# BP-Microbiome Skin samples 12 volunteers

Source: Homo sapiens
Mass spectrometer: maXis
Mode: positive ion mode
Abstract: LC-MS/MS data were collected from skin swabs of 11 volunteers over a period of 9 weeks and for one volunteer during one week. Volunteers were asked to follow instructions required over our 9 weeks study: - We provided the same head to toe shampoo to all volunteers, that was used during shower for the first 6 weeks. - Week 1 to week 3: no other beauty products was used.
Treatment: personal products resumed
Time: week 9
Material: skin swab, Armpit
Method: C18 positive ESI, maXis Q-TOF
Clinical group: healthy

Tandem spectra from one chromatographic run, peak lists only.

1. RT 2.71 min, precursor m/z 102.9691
84.043 414; 88.022 1000; 92.024 595; 100.034 629; 102.972 526

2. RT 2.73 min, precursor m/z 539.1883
107.081 323; 130.049 279; 175.059 338; 197.107 390; 199.049 272; 251.108 272; 293.088 346; 311.084 353; 327.069 390; 339.227 323;
346.952 265; 380.135 272; 399.145 331; 481.153 272; 509.721 353; 526.982 346; 537.240 323; 539.189 1000

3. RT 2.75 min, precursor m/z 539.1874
108.999 509; 120.082 605; 151.037 544; 175.040 500; 179.099 526; 181.050 447; 205.067 518; 225.024 377; 234.081 421; 235.086 438;
326.958 553; 342.045 474; 371.105 368; 375.156 456; 400.131 386; 453.757 562; 503.961 482; 539.188 1000

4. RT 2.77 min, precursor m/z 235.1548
97.098 340; 98.105 417; 125.094 56; 126.101 417; 137.097 382; 139.073 382; 143.104 1000; 180.044 333; 211.947 465; 217.141 368;
218.148 472

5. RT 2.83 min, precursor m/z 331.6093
140.064 209; 149.062 1000; 151.093 252; 201.121 213; 205.016 291; 220.037 213; 232.930 204; 239.126 196; 261.029 178; 271.093 217;
280.945 209; 297.132 196; 297.180 222; 299.064 274; 309.201 252; 314.152 204; 321.103 535; 329.103 217

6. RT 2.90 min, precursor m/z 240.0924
105.034 545; 121.086 211; 133.091 98; 173.870 463; 193.100 333; 205.130 520; 218.022 49; 222.011 285; 234.066 553; 240.094 1000

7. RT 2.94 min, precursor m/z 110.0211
88.021 986; 90.900 286; 96.008 686; 99.009 329; 99.025 829; 105.010 971; 105.030 1000

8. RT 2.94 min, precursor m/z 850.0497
175.984 583; 247.004 487; 253.960 426; 323.116 565; 341.112 539; 366.793 452; 367.197 513; 378.981 426; 383.051 487; 512.197 478;
599.227 417; 612.905 591; 613.984 530; 758.976 565; 808.005 583; 808.997 1000; 837.239 461; 842.320 461

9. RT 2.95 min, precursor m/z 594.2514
109.049 620; 135.038 513; 137.116 672; 165.056 894; 167.072 407; 181.086 451; 197.083 1000; 216.925 487; 245.075 513; 257.039 425;
261.141 478; 279.128 531; 345.033 434; 345.960 504; 351.179 602; 401.110 558; 449.136 460; 506.155 460

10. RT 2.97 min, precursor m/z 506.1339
89.060 273; 133.098 236; 145.053 340; 181.051 231; 197.045 245; 209.155 269; 213.200 236; 243.006 259; 267.151 217; 275.111 222;
275.154 377; 361.041 217; 375.152 226; 411.177 241; 437.238 217; 463.150 222; 503.296 245; 506.136 1000

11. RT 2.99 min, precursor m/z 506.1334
147.047 860; 162.044 578; 226.067 641; 238.254 703; 251.133 688; 258.118 797; 278.747 719; 281.142 563; 281.732 719; 284.089 1000;
298.106 781; 301.072 625; 311.126 563; 329.129 594; 365.098 625; 469.943 750; 479.193 609; 488.305 625

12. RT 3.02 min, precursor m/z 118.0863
107.516 241; 118.086 1000

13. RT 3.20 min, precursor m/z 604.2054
96.056 272; 124.055 283; 128.145 317; 205.084 300; 235.092 339; 245.071 289; 263.084 567; 265.106 333; 267.073 417; 301.117 339;
401.166 411; 415.101 289; 417.157 339; 428.154 256; 465.112 289; 548.965 289; 578.065 300; 604.210 1000

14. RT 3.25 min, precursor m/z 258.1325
95.087 339; 111.081 718; 112.082 452; 125.098 605; 130.047 323; 131.053 460; 148.059 436; 168.161 436; 194.975 331; 225.105 476;
230.038 48; 240.151 339; 241.156 1000; 243.164 323; 252.960 48; 258.129 508

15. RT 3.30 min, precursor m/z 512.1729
111.034 428; 181.050 1000; 198.152 447; 224.054 455; 239.037 455; 251.893 447; 301.048 402; 319.112 393; 342.910 482; 373.049 447;
373.176 384; 388.138 464; 440.087 616; 454.914 393; 498.483 393; 509.035 393; 510.116 491; 510.233 482

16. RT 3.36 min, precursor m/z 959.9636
209.078 857; 229.999 728; 268.065 743; 301.099 700; 311.095 714; 311.172 728; 381.055 671; 412.315 800; 504.171 743; 537.052 543;
549.152 571; 566.902 657; 645.136 671; 788.269 628; 808.122 671; 861.643 514; 890.769 514; 957.990 1000

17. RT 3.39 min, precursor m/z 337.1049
152.072 366; 174.059 387; 178.081 204; 186.913 465; 210.200 275; 236.065 42; 279.119 324; 280.156 408; 283.145 204; 287.136 310;
291.006 211; 291.685 120; 307.187 197; 314.918 352; 317.877 387; 319.197 218; 319.282 56; 337.101 1000

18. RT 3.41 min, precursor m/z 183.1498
91.917 160; 105.935 222; 113.961 253; 117.942 236; 118.937 236; 123.046 262; 125.056 204; 125.994 427; 141.960 227; 156.140 564;
157.136 249; 157.975 213; 158.976 98; 159.970 698; 161.968 227; 177.982 249; 178.041 284; 183.153 1000

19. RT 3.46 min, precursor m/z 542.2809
111.046 551; 173.081 713; 179.107 365; 181.050 388; 194.997 393; 199.065 371; 217.105 624; 247.119 416; 292.153 455; 319.119 393;
346.164 360; 434.207 365; 440.016 388; 483.013 455; 507.240 927; 508.253 421; 519.004 416; 542.288 1000

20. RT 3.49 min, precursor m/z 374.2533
110.070 545; 120.078 317; 136.119 372; 137.055 1000; 167.144 310; 178.063 290; 179.088 400; 183.068 372; 202.038 290; 239.108 407;
253.074 324; 253.156 538; 255.086 345; 265.020 427; 331.217 345; 333.090 297; 372.245 338; 374.250 324

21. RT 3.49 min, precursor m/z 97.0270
87.006 1000; 97.025 966

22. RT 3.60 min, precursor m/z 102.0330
88.024 1000; 97.031 629

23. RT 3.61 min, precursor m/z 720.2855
125.061 389; 131.046 242; 163.074 384; 181.048 1000; 182.053 303; 193.056 263; 221.135 389; 253.120 283; 260.057 268; 299.195 252;
313.097 359; 323.091 232; 323.148 252; 331.155 242; 343.105 338; 345.159 460; 379.113 298; 493.171 268

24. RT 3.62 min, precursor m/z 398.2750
87.046 305; 103.074 135; 117.094 131; 133.087 104; 147.100 172; 173.124 113; 181.051 104; 261.164 122; 271.160 188; 273.110 119;
327.073 93; 329.205 99; 363.256 108; 363.303 93; 376.123 95; 381.244 108; 382.250 109; 398.275 1000

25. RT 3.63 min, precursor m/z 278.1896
80.953 476; 105.067 333; 148.021 198; 160.985 381; 170.180 48; 213.011 500; 218.101 413; 233.075 317; 233.134 365; 261.106 500;
278.187 1000

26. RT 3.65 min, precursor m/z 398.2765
103.082 454; 114.094 291; 176.121 284; 180.052 270; 181.083 347; 196.039 347; 215.134 248; 235.150 291; 262.064 347; 281.098 284;
295.011 376; 337.107 319; 343.072 291; 347.223 241; 358.071 312; 389.137 312; 396.109 319; 398.278 1000

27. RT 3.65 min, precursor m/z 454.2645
87.045 418; 111.044 727; 147.076 582; 155.066 600; 169.088 509; 173.083 627; 217.098 409; 261.035 482; 305.211 573; 308.163 409;
364.020 582; 415.165 527; 421.271 536; 423.122 573; 437.242 945; 439.253 455; 440.988 491; 454.263 1000

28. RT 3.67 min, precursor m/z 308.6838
165.092 406; 181.041 496; 206.133 451; 212.156 331; 213.086 391; 220.078 353; 225.022 444; 248.895 353; 257.116 391; 262.061 451;
282.112 504; 288.107 376; 290.206 338; 290.281 384; 292.249 511; 293.024 346; 301.134 421; 307.163 1000

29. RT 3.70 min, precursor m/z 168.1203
149.945 488; 150.103 446; 151.037 364; 151.099 1000

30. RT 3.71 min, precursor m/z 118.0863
116.960 184; 118.048 202; 118.087 1000; 118.119 61

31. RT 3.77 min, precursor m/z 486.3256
82.026 158; 85.064 232; 89.062 172; 101.061 161; 103.075 150; 104.081 172; 133.084 153; 147.102 142; 164.918 127; 173.076 137;
191.147 153; 350.892 132; 389.023 148; 429.277 140; 469.211 185; 483.209 135; 484.316 129; 486.330 1000

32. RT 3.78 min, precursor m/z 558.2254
140.065 1000; 165.059 319; 168.069 341; 181.057 529; 189.121 312; 191.064 304; 270.005 391; 349.140 333; 359.113 290; 405.237 406;
433.087 500; 441.046 283; 443.190 319; 446.070 420; 453.299 398; 466.313 478; 519.262 297; 556.281 420

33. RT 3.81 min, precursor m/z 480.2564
107.048 272; 133.086 355; 137.058 402; 189.118 302; 194.074 272; 237.120 343; 241.159 325; 254.138 314; 270.001 320; 279.198 349;
283.169 1000; 288.924 314; 337.063 278; 383.129 320; 384.758 420; 467.954 337; 477.241 361; 478.228 349

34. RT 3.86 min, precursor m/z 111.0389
87.002 631; 88.022 1000; 96.012 947; 99.039 684

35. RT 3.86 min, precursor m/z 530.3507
107.051 303; 121.065 363; 129.090 310; 149.055 363; 226.094 351; 231.140 310; 279.062 303; 281.689 363; 315.193 327; 319.119 322;
371.132 357; 391.384 393; 401.265 369; 415.089 333; 456.323 399; 466.782 315; 484.233 327; 530.351 1000

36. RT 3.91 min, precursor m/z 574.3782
102.067 360; 103.075 340; 107.084 259; 129.085 259; 147.105 365; 154.124 254; 182.064 305; 193.084 254; 221.141 264; 229.912 345;
235.095 254; 235.168 376; 284.173 289; 327.098 259; 447.188 274; 483.100 279; 563.962 269; 574.378 1000

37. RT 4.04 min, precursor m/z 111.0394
79.016 588; 87.006 1000; 88.023 741; 91.024 788; 99.013 765; 105.008 224; 107.016 647

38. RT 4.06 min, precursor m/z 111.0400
79.019 1000; 87.005 624; 88.023 929; 90.002 624; 93.043 588; 96.010 1000; 111.040 788

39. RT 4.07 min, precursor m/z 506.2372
179.077 316; 180.087 305; 185.102 339; 187.071 419; 188.097 414; 200.082 247; 253.087 236; 263.131 241; 270.152 241; 299.147 333;
309.151 1000; 310.145 391; 349.215 362; 464.144 281; 468.135 281; 471.204 448; 503.212 247; 506.245 236

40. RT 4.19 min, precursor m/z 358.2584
95.083 133; 96.092 133; 137.133 174; 138.140 154; 145.049 159; 155.139 354; 163.077 154; 176.126 122; 177.032 142; 188.084 119;
242.192 177; 247.073 165; 316.228 93; 325.199 145; 339.217 90; 344.163 116; 348.176 180; 358.260 1000

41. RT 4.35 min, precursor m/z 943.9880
183.063 249; 201.059 210; 255.210 218; 272.113 245; 275.893 231; 306.091 223; 318.853 245; 320.933 236; 396.818 275; 400.461 201;
425.222 240; 467.306 201; 477.585 201; 551.320 227; 645.202 223; 857.971 223; 876.834 205; 943.992 1000

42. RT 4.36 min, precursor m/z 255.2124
161.096 260; 193.114 211; 221.124 289; 239.150 1000; 255.210 500

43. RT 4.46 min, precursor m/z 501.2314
94.068 249; 111.040 227; 145.109 227; 179.115 215; 201.160 219; 215.015 253; 221.153 223; 227.141 219; 235.089 215; 342.950 253;
399.988 232; 400.203 253; 419.185 232; 443.496 223; 447.238 245; 465.287 227; 499.220 215; 501.229 1000

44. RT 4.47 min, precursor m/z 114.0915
78.131 309; 114.092 1000

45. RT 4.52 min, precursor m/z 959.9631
258.076 459; 357.169 423; 370.236 469; 390.142 541; 521.262 487; 523.193 496; 548.198 406; 612.193 423; 653.245 478; 655.971 414;
716.377 487; 728.506 406; 750.060 423; 763.002 423; 840.309 459; 843.551 1000; 859.387 450; 872.784 441

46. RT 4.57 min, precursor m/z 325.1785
83.047 374; 99.047 316; 121.065 316; 125.092 322; 151.111 310; 152.998 201; 167.145 253; 191.070 270; 242.904 362; 247.180 368;
255.061 224; 267.181 259; 269.179 259; 281.212 236; 285.182 747; 286.193 293; 307.165 1000; 308.171 270

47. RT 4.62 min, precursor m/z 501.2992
95.048 545; 104.077 509; 167.085 473; 179.051 391; 225.129 545; 229.168 409; 235.092 509; 296.790 609; 335.052 400; 378.850 427;
398.284 482; 441.226 400; 452.864 446; 457.130 518; 463.202 427; 464.288 573; 481.363 509; 501.300 1000

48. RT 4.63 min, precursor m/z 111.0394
77.999 568; 88.023 1000; 88.098 307; 96.008 625; 97.010 773; 97.025 750; 98.009 739; 99.019 659; 99.913 136; 100.028 625

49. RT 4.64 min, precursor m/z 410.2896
101.059 113; 105.067 105; 127.119 153; 153.119 123; 192.016 91; 203.176 87; 207.091 93; 223.150 119; 249.192 105; 277.209 97;
285.149 119; 295.151 137; 335.161 115; 347.312 93; 348.855 83; 363.175 129; 393.258 109; 410.292 1000

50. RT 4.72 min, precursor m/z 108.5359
97.517 287; 98.513 1000

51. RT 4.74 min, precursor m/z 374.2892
161.101 156; 189.101 127; 196.140 186; 201.787 149; 276.895 174; 297.242 136; 322.148 120; 325.099 129; 327.019 113; 328.127 129;
339.237 174; 344.196 113; 352.917 120; 357.999 106; 362.675 124; 367.235 120; 372.239 122; 374.293 1000

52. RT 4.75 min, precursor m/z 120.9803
84.958 615; 102.041 1000; 103.053 723; 103.880 692

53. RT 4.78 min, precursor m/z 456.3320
85.028 276; 99.086 244; 105.074 307; 123.079 240; 149.164 231; 176.113 293; 213.165 258; 217.113 253; 241.194 218; 260.070 204;
266.908 222; 267.190 369; 291.115 200; 342.130 240; 385.191 200; 387.246 222; 446.193 284; 456.333 1000

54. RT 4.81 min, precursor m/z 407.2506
93.043 292; 139.055 264; 140.069 292; 155.085 259; 155.147 282; 161.096 241; 189.116 264; 210.151 204; 213.162 213; 223.207 204;
242.950 218; 320.958 204; 354.956 236; 355.270 236; 373.291 222; 384.014 241; 387.465 282; 407.251 1000

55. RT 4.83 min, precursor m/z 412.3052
82.942 226; 85.030 265; 94.032 288; 136.070 230; 161.139 465; 207.145 226; 209.121 243; 251.196 385; 268.058 283; 278.880 310;
306.251 336; 356.913 239; 379.247 292; 396.303 283; 397.265 305; 398.272 279; 410.291 230; 412.302 1000

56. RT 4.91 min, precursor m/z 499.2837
116.011 357; 135.112 307; 145.032 386; 159.800 500; 161.129 493; 162.024 307; 179.045 386; 179.112 364; 186.099 314; 257.186 400;
369.219 371; 396.255 314; 407.269 479; 452.750 364; 465.117 329; 481.328 314; 482.284 421; 499.287 1000

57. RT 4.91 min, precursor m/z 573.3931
107.084 313; 118.089 340; 123.079 387; 206.131 320; 225.153 433; 235.126 360; 253.077 347; 286.688 493; 287.201 1000; 287.242 307;
288.203 960; 289.205 453; 387.077 380; 456.437 333; 478.271 393; 555.356 307; 559.350 307; 571.065 340

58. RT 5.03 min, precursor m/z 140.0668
82.023 539; 84.957 461; 102.968 374; 120.979 1000; 122.887 52; 132.841 52; 140.068 887

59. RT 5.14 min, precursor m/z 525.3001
79.978 318; 91.052 277; 159.054 263; 171.118 235; 173.061 226; 204.169 267; 220.072 290; 257.154 230; 278.060 267; 285.253 253;
329.239 263; 346.268 240; 347.264 300; 353.238 277; 394.840 226; 422.280 258; 489.369 286; 525.303 1000

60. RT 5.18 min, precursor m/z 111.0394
79.017 468; 97.026 1000; 99.017 547; 102.031 468; 105.013 468; 108.020 554

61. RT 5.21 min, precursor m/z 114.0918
103.011 179; 114.091 1000

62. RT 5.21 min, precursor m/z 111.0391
74.969 239; 79.017 167; 88.023 1000; 90.008 558; 96.010 442; 97.031 449; 98.095 130; 99.015 471; 100.032 522; 105.012 333;
111.040 732

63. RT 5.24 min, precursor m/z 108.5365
87.002 987; 88.023 400; 89.962 613; 93.037 1000; 96.037 267; 97.025 907; 100.028 626; 104.036 960

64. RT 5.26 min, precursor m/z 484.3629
140.069 524; 142.961 361; 144.109 631; 172.063 475; 196.145 377; 207.179 541; 235.083 385; 244.934 517; 277.199 500; 284.924 549;
303.197 524; 359.087 451; 389.345 484; 424.165 426; 433.224 459; 437.825 394; 467.276 492; 484.364 1000

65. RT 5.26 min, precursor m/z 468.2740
99.078 444; 132.084 385; 167.114 556; 186.973 504; 230.253 427; 234.197 419; 234.921 402; 263.156 581; 266.823 496; 302.944 444;
306.000 427; 307.187 359; 319.204 547; 337.105 419; 392.281 487; 406.262 350; 433.263 410; 468.275 1000

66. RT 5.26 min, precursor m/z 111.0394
79.017 445; 85.949 146; 87.004 423; 99.012 1000; 106.014 474; 107.863 44

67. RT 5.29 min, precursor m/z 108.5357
88.528 391; 98.513 1000; 98.582 76

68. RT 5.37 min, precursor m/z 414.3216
91.054 180; 99.043 229; 105.069 192; 107.088 169; 109.099 241; 110.104 218; 119.086 1000; 125.034 226; 133.066 248; 135.082 414;
233.079 169; 256.957 184; 266.200 173; 281.133 214; 303.921 226; 333.036 150; 408.232 173; 414.323 301

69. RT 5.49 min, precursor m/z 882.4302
107.869 423; 155.071 352; 173.082 359; 217.104 401; 218.107 366; 243.124 416; 397.447 394; 399.034 359; 433.199 352; 436.429 373;
561.241 373; 824.383 338; 824.971 345; 862.956 472; 865.393 739; 865.430 1000; 866.409 352; 882.430 986

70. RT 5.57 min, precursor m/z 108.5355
98.513 1000

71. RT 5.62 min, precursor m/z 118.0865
106.535 194; 118.085 1000

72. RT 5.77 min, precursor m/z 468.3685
101.055 333; 157.104 392; 192.066 359; 207.139 373; 218.098 346; 251.133 438; 288.877 386; 308.261 281; 351.168 438; 379.701 281;
397.008 177; 409.225 359; 433.191 235; 437.900 359; 441.176 346; 443.278 294; 462.163 203; 468.370 1000

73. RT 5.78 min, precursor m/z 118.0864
87.086 307; 118.086 1000

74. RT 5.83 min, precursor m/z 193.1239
117.089 865; 130.991 865; 167.070 784; 175.104 459; 193.126 1000
